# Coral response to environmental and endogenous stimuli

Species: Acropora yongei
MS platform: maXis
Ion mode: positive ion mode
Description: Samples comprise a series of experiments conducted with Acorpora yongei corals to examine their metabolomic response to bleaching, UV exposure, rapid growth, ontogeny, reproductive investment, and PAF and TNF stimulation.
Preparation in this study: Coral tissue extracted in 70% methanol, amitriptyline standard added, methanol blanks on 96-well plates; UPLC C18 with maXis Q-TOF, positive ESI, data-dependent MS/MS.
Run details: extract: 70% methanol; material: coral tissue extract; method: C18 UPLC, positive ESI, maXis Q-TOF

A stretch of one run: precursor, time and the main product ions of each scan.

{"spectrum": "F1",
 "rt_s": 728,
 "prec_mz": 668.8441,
 "peaks": [[158.9659, 0.256], [197.9769, 0.084], [198.9554, 0.133], [226.9521, 1.000], [227.9631, 0.110], [243.9399, 0.102], [244.9231, 0.119], [294.9374, 0.100], [331.2010, 0.092], [336.9264, 0.102], [362.9290, 0.378], [364.9270, 0.112], [430.9166, 0.370], [431.9290, 0.125], [437.1798, 0.104], [466.2175, 0.106], [566.8947, 0.272], [634.8834, 0.192]]}

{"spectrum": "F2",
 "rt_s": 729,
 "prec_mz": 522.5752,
 "peaks": [[182.9661, 0.640], [190.9221, 0.438], [200.9497, 0.899], [223.0879, 0.708], [252.8704, 0.528], [270.3165, 0.539], [299.3501, 0.551], [301.2193, 0.573], [316.1947, 0.449], [344.0423, 0.517], [373.9766, 0.551], [385.1781, 0.438], [448.4228, 0.461], [463.2559, 0.719], [498.5220, 0.382], [498.7708, 0.494], [520.2820, 1.000], [520.5922, 0.629]]}

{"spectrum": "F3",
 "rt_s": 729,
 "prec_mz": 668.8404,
 "peaks": [[158.9617, 0.114], [200.9501, 0.127], [226.9533, 1.000], [227.9533, 0.129], [228.9581, 0.131], [294.9384, 0.186], [354.8978, 0.134], [362.9322, 0.427], [393.9071, 0.124], [430.9197, 0.638], [498.9009, 0.266], [500.9689, 0.179], [530.8593, 0.129], [535.0126, 0.141], [566.8951, 0.169], [573.8451, 0.136], [600.5266, 0.127], [634.8827, 0.146]]}

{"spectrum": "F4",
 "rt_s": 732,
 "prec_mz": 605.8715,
 "peaks": [[129.9871, 0.159], [151.1246, 0.156], [158.9616, 0.448], [159.9623, 0.121], [200.9511, 1.000], [226.9522, 0.579], [228.9664, 0.181], [261.2213, 0.139], [265.9625, 0.685], [282.3099, 0.154], [284.3097, 0.174], [291.9782, 0.126], [375.9447, 0.164], [401.9238, 0.131], [437.1938, 0.126], [441.2061, 0.121], [503.1970, 0.134], [545.3022, 0.128]]}

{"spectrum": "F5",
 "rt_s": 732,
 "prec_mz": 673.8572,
 "peaks": [[129.9871, 0.210], [158.9628, 0.274], [197.9729, 0.188], [200.9566, 1.000], [226.9527, 0.672], [227.9557, 0.162], [237.1542, 0.172], [242.9386, 0.162], [265.9626, 0.863], [304.9916, 0.172], [333.9532, 0.194], [336.9287, 0.347], [369.8955, 0.156], [393.3044, 0.153], [401.9318, 0.166], [403.0098, 0.156], [404.9165, 0.172], [503.2194, 0.178]]}

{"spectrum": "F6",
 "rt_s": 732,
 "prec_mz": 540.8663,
 "peaks": [[106.9515, 0.131], [129.9879, 0.438], [130.9851, 0.111], [158.9658, 0.191], [197.9785, 0.245], [200.9521, 1.000], [226.9567, 0.364], [227.1751, 0.092], [265.9743, 0.230], [268.9426, 0.099], [299.9176, 0.109], [350.2782, 0.094], [406.9868, 0.099], [407.2157, 0.097], [474.4497, 0.136], [490.2896, 0.097], [516.2540, 0.104], [539.3282, 0.139]]}

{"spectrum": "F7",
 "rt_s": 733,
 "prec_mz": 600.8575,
 "peaks": [[106.9508, 0.124], [122.9836, 0.148], [158.9636, 0.351], [200.9595, 0.131], [226.9513, 1.000], [242.9310, 0.119], [258.9144, 0.119], [311.1059, 0.126], [312.9058, 0.122], [362.9239, 0.344], [395.2068, 0.162], [430.9179, 0.232], [431.9142, 0.138], [462.8748, 0.143], [498.9139, 0.258], [564.1224, 0.138], [566.8815, 0.220], [567.9077, 0.159]]}

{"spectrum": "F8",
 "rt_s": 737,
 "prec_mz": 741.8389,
 "peaks": [[158.9616, 0.253], [200.9459, 0.575], [226.9492, 1.000], [228.9471, 0.190], [264.9285, 0.157], [265.9550, 0.328], [270.9681, 0.190], [294.9282, 0.172], [336.9315, 0.319], [401.9412, 0.178], [403.8217, 0.169], [404.9092, 0.380], [420.8912, 0.169], [469.9210, 0.310], [472.8790, 0.244], [583.8732, 0.160], [634.8361, 0.190], [634.8762, 0.163]]}

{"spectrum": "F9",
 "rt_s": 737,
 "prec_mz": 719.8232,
 "peaks": [[158.9624, 0.311], [200.9463, 0.142], [226.9471, 1.000], [230.9207, 0.164], [242.9264, 0.252], [243.9412, 0.149], [295.9342, 0.166], [311.0055, 0.142], [334.9411, 0.139], [336.9182, 0.144], [349.1998, 0.203], [362.9284, 0.225], [383.9871, 0.152], [430.9145, 0.181], [522.6060, 0.159], [560.8160, 0.152], [608.8636, 0.156], [717.5508, 0.159]]}

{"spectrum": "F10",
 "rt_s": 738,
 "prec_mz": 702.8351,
 "peaks": [[158.9610, 0.121], [226.9474, 1.000], [227.9491, 0.047], [228.9560, 0.037], [294.9332, 0.186], [362.9203, 0.341], [363.9172, 0.034], [430.9066, 0.215]]}

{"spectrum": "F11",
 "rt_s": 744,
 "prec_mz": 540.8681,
 "peaks": [[90.9745, 0.100], [107.9671, 0.149], [129.9878, 0.364], [153.9813, 0.105], [158.9606, 0.320], [197.9871, 0.210], [200.9507, 1.000], [226.9468, 0.288], [227.9497, 0.102], [230.9311, 0.105], [235.0472, 0.132], [242.9230, 0.171], [253.1371, 0.141], [255.0723, 0.110], [255.9121, 0.134], [270.9871, 0.117], [336.9283, 0.139], [398.1967, 0.122]]}

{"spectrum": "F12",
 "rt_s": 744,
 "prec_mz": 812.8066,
 "peaks": [[150.1235, 0.529], [158.9598, 0.163], [226.9468, 1.000], [277.1835, 0.219], [336.9280, 0.546], [363.9172, 0.203], [401.9328, 0.232], [404.9066, 0.252], [405.0326, 0.209], [430.9135, 0.196], [469.9214, 0.438], [537.9112, 0.278], [540.8854, 0.199], [542.9336, 0.183], [608.8802, 0.340], [610.8955, 0.173], [702.9395, 0.186], [784.3089, 0.206]]}

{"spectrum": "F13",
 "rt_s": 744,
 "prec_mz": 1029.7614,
 "peaks": [[158.9615, 0.357], [188.0862, 0.172], [200.9440, 0.195], [226.8993, 0.172], [226.9472, 1.000], [242.9261, 0.156], [294.9326, 0.273], [350.9109, 0.159], [378.8936, 0.179], [404.9130, 0.162], [430.8981, 0.201], [431.9028, 0.166], [488.8840, 0.172], [556.8660, 0.315], [562.4889, 0.179], [641.8137, 0.166], [692.8312, 0.208], [933.8323, 0.169]]}

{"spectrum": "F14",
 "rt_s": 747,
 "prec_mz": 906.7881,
 "peaks": [[158.9651, 0.110], [160.9739, 0.087], [226.9492, 0.679], [227.9514, 0.131], [265.9648, 0.101], [294.9359, 0.194], [362.9218, 1.000], [363.9286, 0.127], [430.9108, 0.970], [431.9110, 0.167], [432.9272, 0.128], [498.8957, 0.589], [499.8958, 0.085], [566.8876, 0.215], [567.8952, 0.107], [634.8698, 0.201], [702.8553, 0.223], [766.0088, 0.088]]}

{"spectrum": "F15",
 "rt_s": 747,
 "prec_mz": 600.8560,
 "peaks": [[155.0998, 0.093], [158.9638, 0.309], [187.0644, 0.118], [226.9487, 1.000], [226.9836, 0.104], [242.9265, 0.080], [258.9075, 0.091], [270.9963, 0.080], [294.9302, 0.079], [336.9238, 0.084], [362.9231, 0.423], [363.9231, 0.182], [368.8547, 0.086], [409.1611, 0.089], [430.9110, 0.841], [431.1180, 0.105], [432.9130, 0.091], [448.1171, 0.089]]}

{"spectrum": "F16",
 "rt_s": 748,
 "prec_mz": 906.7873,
 "peaks": [[124.8748, 0.081], [158.9572, 0.176], [200.9526, 0.078], [226.9497, 0.768], [262.2967, 0.087], [362.9240, 1.000], [363.9199, 0.096], [391.3207, 0.072], [402.9728, 0.093], [413.9329, 0.094], [430.9095, 0.899], [498.8974, 0.659], [566.8832, 0.293], [634.8773, 0.155], [635.8719, 0.079], [636.8776, 0.078], [636.9479, 0.074], [770.8274, 0.128]]}

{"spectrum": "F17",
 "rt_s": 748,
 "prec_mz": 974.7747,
 "peaks": [[158.9632, 0.234], [226.9486, 0.885], [234.2395, 0.146], [272.8535, 0.174], [294.9362, 0.317], [352.8972, 0.172], [362.9239, 0.876], [363.9265, 0.260], [430.9114, 0.785], [430.9608, 0.191], [431.9245, 0.262], [488.8700, 0.160], [498.8947, 1.000], [566.8798, 0.876], [634.8718, 0.604], [702.8586, 0.193], [703.8846, 0.217], [770.8389, 0.184]]}

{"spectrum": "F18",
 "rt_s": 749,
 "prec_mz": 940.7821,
 "peaks": [[226.9484, 1.000], [242.9263, 0.186], [362.9236, 0.243], [363.9288, 0.202], [381.1324, 0.142], [420.8897, 0.186], [430.9095, 0.360], [437.1926, 0.189], [498.8951, 0.155], [566.8827, 0.366], [673.8881, 0.142], [715.8681, 0.189], [734.8365, 0.139], [738.2986, 0.148], [838.9119, 0.158], [871.8137, 0.202], [903.9475, 0.158], [912.9271, 0.155]]}

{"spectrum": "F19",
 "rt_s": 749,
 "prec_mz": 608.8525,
 "peaks": [[129.9877, 0.118], [135.0043, 0.124], [158.9659, 0.157], [197.9749, 0.205], [198.9573, 0.135], [200.9497, 1.000], [201.9516, 0.201], [226.9487, 0.290], [243.9603, 0.131], [265.9588, 0.334], [266.2794, 0.120], [311.0302, 0.116], [336.6719, 0.109], [336.9253, 0.221], [337.0116, 0.103], [447.9060, 0.129], [561.3617, 0.131], [576.9104, 0.116]]}

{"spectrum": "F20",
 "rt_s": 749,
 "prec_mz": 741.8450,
 "peaks": [[106.9645, 0.160], [155.0674, 0.278], [159.9679, 0.196], [200.9508, 0.346], [226.9509, 1.000], [226.9864, 0.163], [265.9603, 0.601], [294.9428, 0.170], [302.2137, 0.177], [336.9250, 0.811], [362.9240, 0.225], [364.9128, 0.163], [401.9310, 0.317], [404.9156, 0.343], [430.9163, 0.203], [472.8953, 0.327], [540.4221, 0.180], [681.5974, 0.248]]}

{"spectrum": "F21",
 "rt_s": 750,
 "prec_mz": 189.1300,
 "peaks": [[120.9589, 0.180], [122.0931, 0.136], [131.0636, 0.227], [133.0824, 0.148], [134.0963, 1.000], [135.1003, 0.183], [144.0780, 0.148], [146.0988, 0.136], [148.1119, 0.145], [149.1187, 0.312], [149.1382, 0.126], [150.1230, 0.177], [158.0936, 0.186], [160.1093, 0.208], [161.1131, 0.142], [171.0869, 0.129], [173.1129, 0.151], [174.1120, 0.129]]}

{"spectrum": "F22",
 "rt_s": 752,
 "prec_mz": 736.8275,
 "peaks": [[129.9844, 0.093], [190.9208, 0.101], [226.9504, 1.000], [226.9914, 0.105], [242.9223, 0.111], [294.9382, 0.214], [362.9236, 0.478], [394.9863, 0.085], [430.9084, 0.577], [466.2690, 0.109], [498.9006, 0.221], [530.8420, 0.089], [540.8897, 0.118], [565.8031, 0.101], [566.8840, 0.113], [670.5711, 0.117], [702.8465, 0.091], [734.4923, 0.117]]}

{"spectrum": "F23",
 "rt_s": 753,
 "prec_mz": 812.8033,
 "peaks": [[150.1280, 1.000], [226.9506, 0.273], [229.9484, 0.190], [294.9374, 0.277], [307.2538, 0.211], [362.9248, 0.336], [401.9270, 0.304], [404.9092, 0.280], [430.9178, 0.325], [472.9045, 0.370], [473.8986, 0.201], [498.8952, 0.253], [537.9066, 0.211], [538.9059, 0.204], [605.8856, 0.197], [608.8810, 0.201], [676.8561, 0.218], [702.8670, 0.190]]}

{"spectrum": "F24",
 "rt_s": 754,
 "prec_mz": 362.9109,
 "peaks": [[90.9753, 0.279], [91.9804, 0.134], [149.1221, 0.107], [158.9636, 1.000], [160.9651, 0.102], [176.9713, 0.127], [198.1290, 0.090], [203.1354, 0.114], [226.9513, 0.425], [230.0610, 0.403], [231.0633, 0.144], [232.0557, 0.251], [240.0461, 0.107], [242.0483, 0.192], [243.0556, 0.075], [318.2094, 0.112], [323.1561, 0.152], [361.2073, 0.107]]}

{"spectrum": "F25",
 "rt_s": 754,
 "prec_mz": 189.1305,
 "peaks": [[105.0701, 0.040], [106.0618, 0.093], [121.0734, 0.109], [130.0615, 0.118], [131.0735, 0.142], [134.0950, 1.000], [135.1010, 0.267], [135.1420, 0.071], [147.1069, 0.089], [148.1121, 0.122], [149.1196, 0.405], [150.1237, 0.124], [159.1046, 0.111], [161.1090, 0.100], [172.1111, 0.111], [173.1106, 0.211], [174.1293, 0.227], [175.1126, 0.149]]}

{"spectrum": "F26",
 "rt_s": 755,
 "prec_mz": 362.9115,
 "peaks": [[90.9746, 0.376], [107.0664, 0.116], [154.0667, 0.118], [158.9625, 1.000], [160.9979, 0.129], [191.0611, 0.169], [215.0306, 0.096], [226.9504, 0.551], [227.9579, 0.093], [230.0587, 0.264], [231.0617, 0.089], [232.0581, 0.124], [233.0551, 0.156], [240.0511, 0.147], [241.0616, 0.102], [242.0545, 0.082], [321.1521, 0.096], [335.1720, 0.102]]}

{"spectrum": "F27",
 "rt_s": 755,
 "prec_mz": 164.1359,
 "peaks": [[106.0681, 0.068], [107.0751, 0.137], [117.0605, 0.057], [118.0703, 0.078], [120.0806, 0.172], [121.0853, 0.165], [122.0894, 0.087], [134.0959, 0.718], [135.1037, 1.000], [135.1350, 0.101], [136.1077, 0.236], [147.1033, 0.141], [148.0765, 0.070], [148.1124, 0.175], [149.1207, 0.120], [150.1202, 0.074], [162.1066, 0.082], [162.1258, 0.059]]}

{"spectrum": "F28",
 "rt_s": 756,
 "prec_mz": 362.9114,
 "peaks": [[90.9785, 0.225], [135.0934, 0.102], [149.1172, 0.070], [158.9633, 1.000], [159.9688, 0.287], [174.1313, 0.106], [212.0497, 0.102], [217.0314, 0.104], [226.9526, 0.315], [230.0584, 0.149], [232.0566, 0.086], [235.1348, 0.129], [240.0558, 0.110], [241.0770, 0.116], [242.0482, 0.104], [243.0587, 0.100], [250.1686, 0.096], [344.1544, 0.090]]}

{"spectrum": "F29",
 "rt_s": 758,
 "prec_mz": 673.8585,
 "peaks": [[106.9493, 0.241], [129.9886, 0.191], [158.9623, 0.213], [200.9527, 0.749], [226.9529, 1.000], [235.1263, 0.172], [265.9628, 0.379], [266.9658, 0.298], [267.9771, 0.213], [268.9377, 0.172], [294.9386, 0.188], [330.2686, 0.188], [336.9348, 0.972], [401.9411, 0.163], [404.9283, 0.172], [430.9243, 0.204], [473.9033, 0.172], [637.0155, 0.157]]}

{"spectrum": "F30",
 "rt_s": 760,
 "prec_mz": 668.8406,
 "peaks": [[158.9660, 0.698], [160.9699, 0.194], [226.9506, 1.000], [294.9407, 0.477], [297.0299, 0.152], [362.9300, 0.707], [430.9171, 0.978], [431.9340, 0.158], [438.0106, 0.191], [462.8740, 0.150], [463.1438, 0.163], [498.8981, 0.158], [499.9103, 0.161], [533.4753, 0.163], [568.9015, 0.152], [602.8591, 0.150], [634.8810, 0.191], [660.8235, 0.194]]}
